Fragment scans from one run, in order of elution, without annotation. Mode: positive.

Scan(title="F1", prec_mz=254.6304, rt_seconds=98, ions=[(84.0454,48),(84.0828,6),(85.0854,5),(86.0968,12),(90.0573,4),(93.0479,5),(110.0717,100),(111.0756,4),(120.0824,6),(121.0845,3),(129.1019,9),(141.0646,6),(141.1044,5),(143.1162,6),(157.0829,4),(161.0710,4),(166.0616,9),(178.1324,4),(181.1120,7),(187.1091,4),(195.1133,4),(209.1026,9),(227.1157,55),(228.1134,3),(233.1421,3),(234.1241,4),(245.1440,4),(251.1548,6)])

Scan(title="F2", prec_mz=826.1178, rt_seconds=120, ions=[(146.0629,3),(188.0724,37),(189.0748,3),(205.0984,10),(206.1013,4),(622.0295,100),(623.0314,15),(624.0348,3)])

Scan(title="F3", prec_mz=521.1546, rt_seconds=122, ions=[(84.0469,17),(86.0972,31),(98.0615,20),(146.0274,100),(148.0594,22),(164.1082,42),(185.0593,19),(188.0741,14),(212.1279,21),(217.0693,27),(217.1234,13),(230.1389,58),(231.1416,13),(241.0842,31),(244.1359,49),(245.0623,33),(248.1429,18),(259.0919,51),(261.1598,20),(274.1447,20),(299.9724,13),(363.8619,14),(374.1016,15),(376.6723,14),(435.2307,57),(436.2284,17),(465.2386,19),(483.2451,20)])

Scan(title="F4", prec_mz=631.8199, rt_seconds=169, ions=[(116.0712,6),(120.0806,3),(129.1040,3),(133.0605,4),(155.0820,3),(183.1507,5),(213.0884,5),(230.1145,100),(231.1173,11),(233.1292,17),(245.1261,5),(252.1390,3),(261.1245,14),(261.1623,4),(337.2233,13),(341.1516,6),(343.1652,5),(353.1511,6),(360.1927,4),(365.2199,13),(366.2183,4),(371.1596,9),(376.1864,16),(384.2342,3),(399.2030,5),(585.2681,6),(609.3394,9),(615.2843,7)])

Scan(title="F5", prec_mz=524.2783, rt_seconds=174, ions=[(84.0477,2),(116.0718,2),(120.0819,5),(126.0556,3),(169.1360,2),(171.1506,50),(172.1543,12),(197.1312,2),(199.1455,21),(199.1791,3),(217.1322,6),(229.1594,2),(245.1102,4),(267.0901,2),(302.1517,2),(312.1596,2),(342.1785,3),(358.2139,3),(376.6860,44),(377.1848,18),(377.6852,3),(395.1561,3),(425.2097,100),(425.7116,56),(426.2115,10),(486.2669,3),(508.2470,8),(509.2585,2)])

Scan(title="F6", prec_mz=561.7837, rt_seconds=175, ions=[(84.0818,3),(86.0975,4),(91.0541,3),(101.0712,3),(127.0873,4),(129.1028,6),(136.0766,100),(137.0824,8),(155.0429,4),(183.1493,6),(213.0882,5),(217.1343,48),(218.1375,7),(226.1217,6),(230.1136,13),(235.1447,54),(236.1499,4),(245.1296,20),(246.1334,6),(263.1422,14),(264.1502,7),(337.2211,5),(360.1968,11),(431.2195,4),(462.2292,5),(502.2686,3),(519.2603,4),(527.2961,8)])

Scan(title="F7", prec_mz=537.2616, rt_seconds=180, ions=[(84.0468,80),(86.0975,93),(110.0719,70),(120.0821,84),(132.0819,39),(173.1294,93),(180.1042,82),(182.1172,55),(198.1198,67),(199.1115,43),(199.1827,64),(211.1459,41),(216.1200,50),(235.1391,49),(245.1157,61),(265.1420,40),(313.1560,100),(341.1523,43),(361.1731,60),(366.2112,49),(380.2232,39),(414.6893,53),(415.1802,43),(416.1892,69),(445.7019,75),(495.2384,87),(519.6929,40),(524.5642,43)])

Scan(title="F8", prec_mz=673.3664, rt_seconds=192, ions=[(86.0971,3),(120.0825,4),(199.1452,3),(245.1297,4),(279.1718,4),(296.1969,3),(342.1848,3),(360.1939,5),(376.2215,11),(377.2322,3),(473.2758,100),(474.2784,31),(475.2790,4)])

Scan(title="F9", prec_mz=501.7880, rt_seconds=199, ions=[(86.0976,56),(127.0866,14),(130.1005,10),(136.0760,36),(146.0314,10),(155.0820,35),(183.1486,14),(185.1675,46),(213.1638,49),(217.1308,31),(226.1179,13),(228.1249,12),(229.1559,100),(245.1283,59),(261.1258,16),(286.1814,17),(299.0097,11),(318.1459,24),(342.9138,12),(356.9666,12),(363.3294,13),(383.2315,67),(384.7827,11),(399.2032,13),(415.1944,12),(456.1861,10),(466.2236,11),(474.2891,20)])

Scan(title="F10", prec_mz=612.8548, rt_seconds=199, ions=[(86.0961,66),(114.0667,17),(169.1329,17),(171.1490,26),(172.1514,18),(199.1451,100),(200.1101,20),(201.1237,15),(212.1480,14),(227.1026,31),(229.1273,15),(245.1149,68),(247.1289,16),(296.1989,15),(298.2154,33),(314.1878,12),(341.2235,13),(344.1839,93),(358.2158,31),(378.6591,12),(453.2155,22),(455.2654,20),(472.2875,15),(487.2991,13),(513.2642,20),(571.3530,14),(583.3259,54),(584.3228,24)])

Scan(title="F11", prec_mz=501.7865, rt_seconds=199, ions=[(86.0970,36),(120.0798,15),(121.0859,7),(127.0882,15),(136.0775,51),(155.0824,26),(183.1505,18),(185.1651,47),(211.1457,8),(213.1568,24),(214.1670,10),(217.1347,22),(218.1374,13),(229.1559,100),(230.1581,9),(233.0856,6),(245.1304,23),(261.1225,14),(268.1703,6),(286.1781,14),(302.1561,10),(343.1644,5),(383.2303,50),(390.1773,5),(399.2065,7),(423.9050,6),(431.9682,5),(501.7872,5)])

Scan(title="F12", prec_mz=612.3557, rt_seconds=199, ions=[(86.0981,28),(101.0710,24),(120.0820,31),(121.0876,14),(171.1492,44),(183.1150,14),(189.0903,26),(195.1082,17),(197.1287,27),(199.1059,26),(199.1460,100),(227.1019,51),(229.1159,28),(245.1094,30),(247.1296,23),(261.1601,15),(314.1499,15),(326.1707,27),(342.1812,31),(344.1819,79),(345.1829,17),(454.2472,15),(455.2682,32),(456.2642,41),(472.2966,25),(555.3343,20),(583.3238,66),(609.3502,17)])

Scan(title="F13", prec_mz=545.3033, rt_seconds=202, ions=[(86.0974,20),(116.0716,16),(120.0804,17),(155.0827,11),(173.1286,84),(201.1234,69),(217.1382,45),(225.1509,9),(229.1543,100),(233.1270,12),(245.1351,13),(255.1645,12),(261.1262,11),(268.1059,11),(300.1935,43),(301.2014,14),(326.2018,10),(331.1466,11),(337.1162,10),(342.1879,14),(383.2285,59),(384.2322,15),(386.7097,11),(390.1794,11),(420.1832,11),(453.2129,10),(485.2231,29),(530.2986,11)])

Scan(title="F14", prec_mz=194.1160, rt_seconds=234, ions=[(77.0379,6),(82.9339,8),(99.0046,5),(101.9436,9),(105.0717,6),(107.0504,69),(110.9429,8),(125.0577,3),(135.0448,100),(143.9520,6),(154.9423,6),(162.0770,5),(162.9022,6),(164.9895,7),(168.9464,6),(181.1335,4),(186.9319,4),(194.1180,14)])

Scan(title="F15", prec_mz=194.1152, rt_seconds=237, ions=[(77.0403,12),(94.0577,6),(98.0596,13),(105.0698,8),(107.0483,67),(113.9634,7),(114.9201,5),(120.0466,7),(123.0456,7),(124.0055,5),(125.0854,8),(133.0140,8),(135.0451,100),(136.0459,12),(136.9952,6),(139.0553,5),(143.0190,9),(143.1365,8),(147.0897,6),(162.9949,7),(186.0432,6),(194.1143,14)])

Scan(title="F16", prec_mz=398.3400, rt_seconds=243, ions=[(98.9788,8),(131.0059,8),(145.0201,6),(167.1036,6),(176.9013,7),(190.0746,5),(194.9372,5),(206.9732,5),(222.0984,7),(229.9252,5),(231.1289,7),(248.0971,7),(266.1516,6),(276.9154,3),(281.1103,6),(296.9308,5),(298.9443,5),(307.8975,5),(312.9052,10),(321.8857,4),(330.9418,9),(337.0180,4),(348.2038,4),(350.1335,7),(376.9210,5),(385.3213,7),(398.3420,100)])

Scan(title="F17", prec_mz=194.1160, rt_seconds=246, ions=[(84.9585,3),(107.0501,48),(124.1144,7),(133.0662,5),(135.0446,100),(135.0948,5),(136.0457,5),(161.9634,9),(165.0083,3),(170.9597,9),(177.1032,4),(177.9014,5),(194.1165,12)])

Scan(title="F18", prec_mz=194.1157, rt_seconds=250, ions=[(79.0537,7),(107.0508,58),(110.0869,7),(124.0703,8),(135.0451,100),(136.0460,11),(137.0495,5),(139.0029,5),(167.0471,9),(177.0995,6),(180.0352,7),(194.1143,27)])

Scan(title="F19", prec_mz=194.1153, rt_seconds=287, ions=[(84.9607,8),(107.0508,100),(116.9336,6),(118.9237,8),(121.9927,7),(131.0004,7),(131.9774,7),(134.9488,9),(134.9675,6),(135.0437,85),(137.0834,6),(140.9850,10),(145.0623,7),(146.9659,4),(148.0770,8),(150.9810,15),(153.1129,7),(167.0613,7),(168.9301,11),(169.9601,7),(174.1025,8),(194.1193,16)])

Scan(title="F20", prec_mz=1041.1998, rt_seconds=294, ions=[(355.2666,32),(356.2668,8),(373.2732,60),(374.2782,23),(391.2866,6),(437.2744,3),(614.4016,6),(623.4108,18),(623.9101,11),(624.4010,4),(632.4117,100),(632.9155,78),(633.4163,39),(633.9163,14),(634.4153,5),(799.5756,7),(800.5789,3),(817.5822,30),(818.5863,15),(819.5891,5),(836.5538,5),(837.0552,10),(837.5209,4),(837.5522,4),(855.5295,78),(856.5323,33),(857.5324,11),(859.5250,3)])

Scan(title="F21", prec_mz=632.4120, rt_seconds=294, ions=[(245.1535,4),(337.2552,5),(355.2642,100),(356.2672,26),(357.2711,3),(373.2753,22),(374.2763,6),(410.7585,2),(419.2669,2),(428.2695,3),(431.2770,17),(432.2843,2),(447.2447,15),(448.2487,6),(465.2542,29),(466.2540,8),(483.2631,5),(484.2628,2)])

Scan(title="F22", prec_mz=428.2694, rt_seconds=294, ions=[(131.0880,2),(147.1185,4),(157.1021,2),(159.1176,2),(161.1328,3),(199.1482,5),(213.1667,5),(227.1443,2),(227.1782,3),(245.1544,4),(247.1736,3),(259.1699,2),(337.2532,4),(355.2644,100),(356.2681,22),(357.2718,4),(373.2734,5),(411.2247,5)])

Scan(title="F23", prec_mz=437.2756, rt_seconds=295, ions=[(83.0892,9),(133.1034,9),(159.1209,9),(161.1382,13),(185.1328,11),(193.1221,8),(213.1645,18),(223.0979,8),(229.1867,9),(245.1517,10),(287.2014,8),(306.8369,9),(319.2500,9),(339.1325,13),(339.2658,8),(355.2651,100),(356.2747,35),(387.1497,9),(393.1534,8),(407.1609,12),(409.1811,34),(410.1861,33),(411.1911,10),(425.1942,11),(427.1921,41),(433.2666,9),(434.2863,20),(435.1928,10)])

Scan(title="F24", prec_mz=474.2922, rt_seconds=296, ions=[(147.1113,4),(159.1200,6),(181.1199,4),(213.1672,9),(227.1448,3),(235.1065,4),(243.1074,3),(245.1519,5),(255.2105,4),(270.1507,4),(326.1704,4),(355.2649,87),(356.2713,26),(357.2752,4),(411.2307,7),(417.2457,4),(429.2489,6),(431.2781,100),(432.2837,32),(435.2468,4),(436.2516,4),(437.2420,8),(441.9207,4),(447.2419,48),(448.2509,13),(465.2521,49),(466.2599,8),(469.2535,4)])

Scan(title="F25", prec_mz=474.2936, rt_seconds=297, ions=[(136.1233,5),(141.0917,7),(152.8912,4),(155.0831,4),(173.1319,5),(201.1662,4),(224.1250,5),(234.9962,4),(245.1538,7),(322.0862,4),(355.2644,80),(356.2690,43),(357.2608,9),(359.2446,6),(373.0051,4),(373.2808,6),(419.2627,4),(429.2303,8),(431.2775,100),(432.2794,23),(433.2765,5),(447.2419,41),(448.2456,20),(449.2860,10),(452.1820,4),(454.2629,5),(465.2492,63),(466.2575,21)])

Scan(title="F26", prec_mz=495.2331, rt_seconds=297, ions=[(214.9913,11),(235.0950,12),(261.1176,9),(277.8475,9),(294.9056,10),(355.2644,11),(358.1087,9),(361.7000,8),(370.7771,8),(398.0757,10),(411.2282,41),(418.2399,9),(428.0039,15),(429.2362,28),(433.2960,10),(435.2552,18),(438.2389,9),(438.7451,9),(447.2417,98),(448.2512,61),(451.6753,9),(453.2603,85),(465.2535,100),(466.2549,35),(471.2646,9),(475.2018,9),(483.2706,40),(484.2675,22)])

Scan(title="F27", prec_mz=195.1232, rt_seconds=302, ions=[(79.0572,5),(84.9589,14),(98.0623,14),(98.9864,5),(105.0431,6),(107.0495,55),(107.9592,5),(108.0536,14),(121.0237,7),(130.9978,8),(133.9276,9),(134.9414,9),(135.0468,100),(150.0558,4),(155.0825,4),(163.0653,7),(169.1333,7),(174.9712,5),(193.1046,7)])

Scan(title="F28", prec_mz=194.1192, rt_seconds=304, ions=[(82.9841,7),(84.9620,5),(98.0654,7),(98.9765,6),(101.9509,8),(105.0708,7),(107.0492,100),(108.0521,6),(118.0423,5),(118.9192,7),(122.0202,4),(123.0832,8),(135.0453,64),(136.0503,12),(145.0125,5),(150.0170,7),(151.0751,6),(153.0695,6),(154.0768,8),(170.9536,7)])

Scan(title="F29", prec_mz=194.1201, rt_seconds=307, ions=[(77.0383,4),(98.0623,10),(107.0493,35),(107.0915,6),(108.0536,6),(116.9523,6),(123.0952,6),(124.0923,10),(135.0438,100),(136.0477,18),(167.0082,7),(172.9522,5)])

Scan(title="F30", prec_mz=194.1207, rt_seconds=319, ions=[(84.9598,9),(107.0489,75),(124.1130,8),(128.9268,10),(131.0000,9),(135.0160,8),(135.0434,100),(136.0498,12),(151.0655,5),(165.9094,11)])

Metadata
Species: Enterococcus faecium
Instrument: maXis
Preparation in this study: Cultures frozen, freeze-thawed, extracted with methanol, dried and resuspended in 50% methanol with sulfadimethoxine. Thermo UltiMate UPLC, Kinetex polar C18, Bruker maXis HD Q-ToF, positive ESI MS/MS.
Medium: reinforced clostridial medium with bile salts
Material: bacterial culture
Method: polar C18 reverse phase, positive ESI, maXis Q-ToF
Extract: methanol
Strain: Enterococcus faecium ERV165
Time: 72 h anaerobic incubation
Study: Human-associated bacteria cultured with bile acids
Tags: bacteria, cultures, bile acids, anaerobes, LC-MS/MS, metabolomics
Repository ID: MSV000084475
